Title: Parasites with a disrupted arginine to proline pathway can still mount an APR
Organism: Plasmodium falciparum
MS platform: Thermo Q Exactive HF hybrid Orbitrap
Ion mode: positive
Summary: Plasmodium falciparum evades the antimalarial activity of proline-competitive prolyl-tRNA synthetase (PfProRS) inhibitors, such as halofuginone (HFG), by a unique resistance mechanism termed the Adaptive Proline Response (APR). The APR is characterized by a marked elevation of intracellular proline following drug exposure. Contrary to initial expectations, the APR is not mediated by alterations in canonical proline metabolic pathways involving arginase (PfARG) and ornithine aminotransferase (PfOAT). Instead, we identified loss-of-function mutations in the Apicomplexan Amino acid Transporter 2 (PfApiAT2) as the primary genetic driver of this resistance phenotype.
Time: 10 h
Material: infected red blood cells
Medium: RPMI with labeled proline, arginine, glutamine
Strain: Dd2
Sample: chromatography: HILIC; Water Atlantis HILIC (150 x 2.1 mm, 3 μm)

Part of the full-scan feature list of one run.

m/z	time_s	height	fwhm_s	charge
102.128	43	2.6e7	2	-
198.185	44	3.8e6	1	1
74.096	44	2.5e7	1	-
102.128	44	2.5e7	1	1
74.096	45	2.6e7	2	-
102.128	45	2.6e7	2	1
124.087	45	7.0e6	2	1
74.096	45	2.5e7	2	-
102.128	46	2.4e7	1	-
74.096	47	2.6e7	2	1
102.128	47	2.4e7	2	-
74.096	48	2.3e7	2	1
102.128	48	2.3e7	3	-
124.087	48	7.8e6	1	1
74.096	51	2.3e7	6	-
102.128	51	2.1e7	1	-
102.127	51	2.0e7	2	-
124.087	52	8.6e6	3	1
198.185	52	3.9e6	9	-
74.096	55	1.9e7	3	-
124.087	55	1.0e7	3	1
102.128	55	1.8e7	1	-
102.128	56	1.9e7	3	-
124.087	56	1.1e7	2	-
102.128	58	1.8e7	2	-
102.128	59	1.6e7	1	1
74.096	59	1.6e7	3	-
102.128	60	1.6e7	1	-
102.128	61	1.5e7	1	-
102.128	61	1.6e7	3	-
124.087	61	1.2e7	1	-
198.185	61	3.9e6	15	-
74.096	64	1.3e7	3	-
102.128	64	1.4e7	1	-
102.128	65	1.4e7	2	-
124.087	66	1.4e7	7	-
74.096	66	1.2e7	2	1
102.128	68	1.3e7	3	1
124.087	68	1.3e7	1	-
296.045	68	6.2e6	9	1
198.185	68	3.8e6	2	-
74.096	69	9.6e6	1	1
124.087	69	1.4e7	2	1
74.096	69	1.1e7	2	-
124.087	71	1.5e7	1	-
102.128	71	1.1e7	1	1
102.128	72	1.1e7	2	1
74.096	72	9.0e6	1	1
198.185	73	4.2e6	5	1
124.087	73	1.6e7	2	1
198.185	76	4.1e6	3	-
102.127	77	1.0e7	2	1
124.087	77	1.7e7	4	-
74.096	78	6.0e6	3	-
124.087	79	1.9e7	3	-
102.128	79	9.3e6	2	-
102.128	80	8.4e6	1	-
74.096	80	5.7e6	5	-
102.128	81	8.5e6	7	-
214.089	81	1.5e7	30	-
124.087	82	2.0e7	4	-
124.087	83	2.0e7	3	-
74.096	84	4.0e6	5	-
124.087	85	2.0e7	1	-
198.185	85	4.5e6	8	-
198.185	87	4.5e6	1	-
124.087	87	2.1e7	3	1
102.128	87	5.7e6	3	-
198.185	89	4.6e6	3	1
102.128	90	4.5e6	1	-
102.128	91	4.5e6	3	-
124.087	91	2.2e7	4	-
198.185	92	4.5e6	2	-
102.128	93	4.0e6	1	-
124.087	94	2.2e7	1	1
124.087	95	2.1e7	2	1
198.185	95	4.5e6	3	1
124.087	95	2.3e7	2	1
124.087	96	2.1e7	1	-
198.185	98	4.5e6	2	-
124.087	99	2.3e7	2	-
124.087	99	2.1e7	1	-
124.087	100	2.1e7	1	1
214.089	100	1.3e7	2	-
124.087	101	2.1e7	2	1
124.087	103	2.1e7	6	-
198.185	103	3.9e6	2	-
637.304	104	5.7e6	5	-
654.330	105	9.8e6	6	-
383.330	106	8.7e6	4	-
124.087	108	1.9e7	1	-
198.185	108	3.6e6	3	-
685.622	109	9.4e6	3	1
214.089	109	1.3e7	3	-
447.382	110	3.6e6	3	1
369.350	111	2.3e8	3	1
701.617	114	3.4e7	4	1
648.627	114	2.1e7	3	1
646.611	114	1.5e7	3	1
630.617	114	8.1e6	3	1
628.601	114	5.8e6	3	1
620.596	114	3.6e6	3	1
401.340	117	5.5e6	3	1
124.087	117	2.1e7	7	1
119.086	117	5.8e6	1	1
538.518	118	7.9e6	2	1
135.080	118	7.3e6	1	1
399.249	118	4.6e6	2	1
520.508	118	4.4e6	2	1
665.654	118	4.1e6	2	1
120.089	118	4.0e6	2	1
415.210	120	2.7e8	4	1
432.237	120	1.4e8	4	1
135.080	120	1.0e7	3	-
437.192	120	8.6e6	3	1
397.200	120	3.7e6	4	1
119.086	120	3.7e7	3	1
281.137	120	1.4e7	4	1
338.341	120	9.1e6	4	1
460.268	120	2.7e7	5	1
265.003	121	1.8e7	2	-
387.192	121	4.2e6	3	-
124.087	122	2.3e7	7	-
265.003	123	3.9e7	3	1
124.087	123	2.2e7	1	-
279.018	123	3.7e6	3	1
429.190	123	1.1e7	2	1
158.154	123	4.1e6	1	-
119.086	123	1.3e7	2	-
446.216	123	1.1e7	2	1
445.184	123	4.3e6	3	1
462.211	123	4.2e6	3	1
355.062	124	4.1e7	3	1
315.133	124	1.6e7	3	1
681.648	124	1.4e7	2	1
228.195	125	5.8e6	1	1
328.320	125	7.2e6	2	1
448.232	125	6.6e6	2	1
300.289	125	5.5e6	2	1
255.112	125	5.4e6	3	1
431.205	125	5.0e6	2	1
163.133	125	4.1e6	2	1
226.180	126	3.6e6	2	1
361.138	126	6.7e6	2	1
198.185	126	6.6e6	4	-
186.221	126	4.6e6	1	-
84.081	128	5.8e6	2	1
84.081	128	5.8e6	3	1
214.089	129	2.6e7	11	-
124.087	129	1.3e7	2	-
186.221	129	6.3e6	12	1
124.087	133	1.6e7	5	-
124.087	134	1.9e7	3	-
198.185	134	4.3e6	1	1
198.185	138	4.4e6	6	-
124.087	139	2.3e7	2	-
124.087	145	2.6e7	1	-
124.087	146	2.6e7	1	-
124.087	147	2.6e7	2	1
198.185	147	4.7e6	7	1
198.185	149	4.6e6	1	-
124.087	150	2.5e7	4	-
315.133	151	9.9e6	2	1
228.195	151	6.7e6	2	1
198.185	152	7.1e6	6	1
124.087	153	2.3e7	1	-
124.087	155	2.4e7	2	-
124.087	156	2.4e7	1	-
124.087	157	2.4e7	2	-
124.087	158	2.4e7	3	-
124.087	161	2.3e7	1	-
124.087	161	2.5e7	1	-
361.138	161	6.8e6	17	1
198.185	161	4.7e6	3	1
124.087	163	2.6e7	1	-
198.185	165	4.6e6	2	-
124.087	166	2.4e7	2	-
124.087	168	2.5e7	3	-
198.185	168	4.6e6	4	-
124.087	173	2.5e7	4	-
355.062	173	1.2e7	17	1
198.185	173	4.4e6	4	-
124.087	174	2.5e7	1	-
250.987	174	3.7e6	55	-
124.087	175	2.4e7	2	-
124.087	177	2.5e7	1	-
198.185	177	4.4e6	3	-
198.185	182	4.3e6	5	-
186.221	184	3.9e6	39	-
124.087	185	2.5e7	4	-
124.087	186	2.2e7	3	-
198.185	186	3.9e6	1	-
124.087	188	2.0e7	1	1
616.175	191	5.5e7	16	1
669.178	191	3.9e7	17	1
652.151	191	8.6e6	17	1
672.178	191	4.6e6	17	1
198.185	191	3.8e6	2	-
124.087	192	2.0e7	1	-
671.175	193	1.2e7	17	-
124.087	196	2.2e7	4	-
198.185	196	3.8e6	2	-
124.087	197	2.1e7	2	1
198.185	199	4.0e6	2	1
198.185	200	4.1e6	1	-
198.185	201	4.0e6	2	-
124.087	201	2.4e7	2	-
198.185	203	3.8e6	1	-
124.087	204	2.5e7	3	1
214.089	205	1.6e7	15	-
124.087	206	2.4e7	6	1
124.087	206	2.3e7	1	1
198.185	206	4.1e6	4	-
355.062	209	4.0e6	14	-
124.087	211	1.5e7	3	-
114.091	212	1.3e7	2	-
114.091	212	2.2e7	2	-
186.221	212	6.1e6	18	-
124.087	213	1.1e7	1	-
114.091	214	2.9e7	1	-
114.091	215	4.2e7	2	-
124.087	216	8.8e6	1	1
114.091	216	5.4e7	2	1
198.185	216	4.2e6	5	-
214.089	217	1.6e7	9	-
124.087	218	1.1e7	2	-
198.185	218	3.9e6	1	-
114.091	219	5.2e7	1	1
198.185	219	3.8e6	1	-
115.095	220	4.2e6	8	-
124.087	221	1.3e7	3	1
114.091	221	6.3e7	2	-
124.087	221	1.8e7	2	-
198.185	223	4.3e6	3	-
115.095	223	4.1e6	3	1
114.091	224	6.0e7	3	-
114.091	225	4.2e7	3	1
198.185	226	4.0e6	2	-
124.087	227	2.0e7	4	-
114.091	228	2.8e7	2	-
124.087	228	2.0e7	1	1
214.089	228	1.6e7	33	-
124.087	229	2.2e7	2	1
114.091	230	1.5e7	3	-
123.055	230	5.0e6	2	-
198.185	230	4.0e6	4	-
124.087	231	2.1e7	2	-
186.221	231	9.3e6	19	-
124.087	232	1.9e7	1	-
123.055	232	1.3e7	2	-
124.087	233	2.1e7	3	-
186.221	233	1.0e7	2	-
198.185	233	3.9e6	3	-
114.091	233	5.9e6	2	-
123.055	233	1.6e7	2	-
114.091	235	3.9e6	2	-
124.087	235	2.1e7	2	-
198.185	235	3.9e6	4	-
123.055	236	1.7e7	3	1
124.087	237	2.1e7	1	-
186.221	237	1.2e7	4	-
124.087	239	2.1e7	4	-
198.185	239	3.8e6	3	-
123.055	239	1.5e7	2	-
186.221	240	1.3e7	3	-
124.087	241	1.8e7	1	1
123.055	241	1.4e7	2	1
124.087	242	2.1e7	2	-
186.221	242	1.5e7	2	-
198.185	242	4.0e6	2	1
198.185	243	3.9e6	2	1
124.087	244	2.0e7	3	-
186.221	246	1.6e7	4	1
124.087	248	1.8e7	4	-
198.185	248	3.7e6	4	-
124.087	249	1.8e7	3	-
124.087	251	1.9e7	2	-
186.221	252	2.1e7	6	-
124.087	253	1.8e7	2	-
186.221	254	2.2e7	2	-
186.221	256	2.6e7	4	-
124.087	256	1.8e7	3	-
198.185	257	3.8e6	4	-
186.221	259	2.5e7	1	-
124.087	262	1.8e7	2	-
186.221	266	3.0e7	7	-
124.087	267	1.7e7	4	1
186.221	268	3.3e7	2	-
124.087	269	1.7e7	2	-
186.221	272	3.9e7	4	-
124.087	274	1.5e7	4	-
214.089	275	2.9e7	19	-
187.225	275	6.1e6	20	-
198.185	276	3.7e6	3	-
124.087	277	1.2e7	1	-
124.087	278	1.2e7	5	1
186.221	280	6.9e7	7	1
150.055	283	6.8e6	2	-
124.087	284	9.8e6	6	1
187.225	284	1.1e7	2	-
150.055	285	8.2e6	4	1
182.081	286	3.6e6	5	1
198.185	286	3.6e6	3	-
214.089	287	3.2e7	30	1
124.087	287	7.7e6	2	-
130.159	287	4.1e6	2	-
198.185	288	3.6e6	2	-
332.330	289	3.9e6	2	1
130.159	290	5.3e6	3	-
186.221	291	1.4e8	10	1
150.055	291	6.3e6	2	-
186.221	293	2.0e8	3	1
316.320	293	8.8e6	11	1
130.159	293	7.2e6	5	-
150.055	295	1.9e7	4	1
288.289	295	3.8e7	10	1
168.065	295	2.8e7	7	1
124.087	295	5.4e6	2	-
124.087	296	5.6e6	7	-
150.055	297	1.8e7	3	1
130.159	297	8.1e6	3	-
137.046	297	1.3e7	1	1
137.045	300	6.9e7	2	-
137.045	301	9.3e7	5	1
124.087	302	4.0e6	2	-
137.045	305	4.9e7	2	1
124.087	308	5.6e6	3	-
214.089	309	1.8e7	2	-
137.046	311	6.0e6	1	-
124.087	311	5.7e6	4	-
627.533	311	5.4e6	3	1
214.089	312	2.1e7	3	-
240.107	312	3.7e6	2	-
124.087	312	4.6e6	1	-
258.118	313	6.3e6	2	-
137.046	313	8.2e6	1	-
169.049	313	5.6e6	4	-
223.081	313	4.9e6	1	-
240.107	314	9.2e6	2	-
187.060	314	1.0e7	2	-
124.087	314	4.9e6	1	-
198.185	314	3.8e6	1	-
124.087	315	4.5e6	2	-
97.028	316	4.2e6	4	-
223.081	317	1.0e7	5	-
258.118	318	1.7e7	5	1
97.028	318	3.9e6	1	-
205.070	318	6.6e6	4	-
97.028	318	4.4e6	5	-
240.107	318	2.0e7	5	1
198.185	319	4.3e6	5	-
187.060	320	1.6e7	8	1
169.049	320	1.3e7	12	1
223.081	320	1.1e7	7	1
141.054	320	4.3e6	9	-
240.107	320	1.9e7	3	-
198.185	320	4.3e6	1	-
214.089	321	2.9e7	24	1
97.028	321	3.7e6	3	-
187.060	323	1.1e7	3	1
263.073	325	2.1e7	12	-
198.185	328	4.6e6	8	-
124.087	330	4.2e6	2	-
124.087	331	4.0e6	4	-
124.087	331	4.0e6	1	-
776.556	332	8.6e6	3	1
752.556	334	2.1e7	3	1
750.540	334	1.0e7	5	1
778.572	334	7.8e6	3	1
780.587	334	6.8e6	3	1
204.086	334	3.7e6	6	-
748.525	335	4.5e6	3	1
724.526	336	1.0e7	3	1
766.535	337	7.6e6	5	1
204.086	337	5.8e6	2	1
204.086	338	5.1e6	3	1
214.089	338	2.4e7	8	-
768.551	338	8.8e6	5	1
764.520	338	7.4e6	3	1
244.079	339	3.6e6	3	-
740.521	339	1.6e7	4	1
198.185	340	3.6e6	1	-
702.541	340	4.7e6	3	1
244.079	340	4.1e6	2	-
744.552	341	9.0e6	3	1
742.536	341	9.4e6	3	1
244.079	342	3.7e6	2	1
718.536	343	2.2e7	4	1
716.520	343	1.1e7	4	1
198.185	346	3.6e6	3	-
300.289	349	1.6e7	7	1
198.185	352	4.3e6	10	-
316.320	354	6.3e6	6	1
198.185	357	4.3e6	2	1
288.289	358	2.4e7	9	1
198.185	359	4.5e6	3	-
130.159	360	5.0e6	1	-
214.089	361	2.6e7	54	-
186.221	362	5.2e7	5	1
187.225	362	7.0e6	7	1
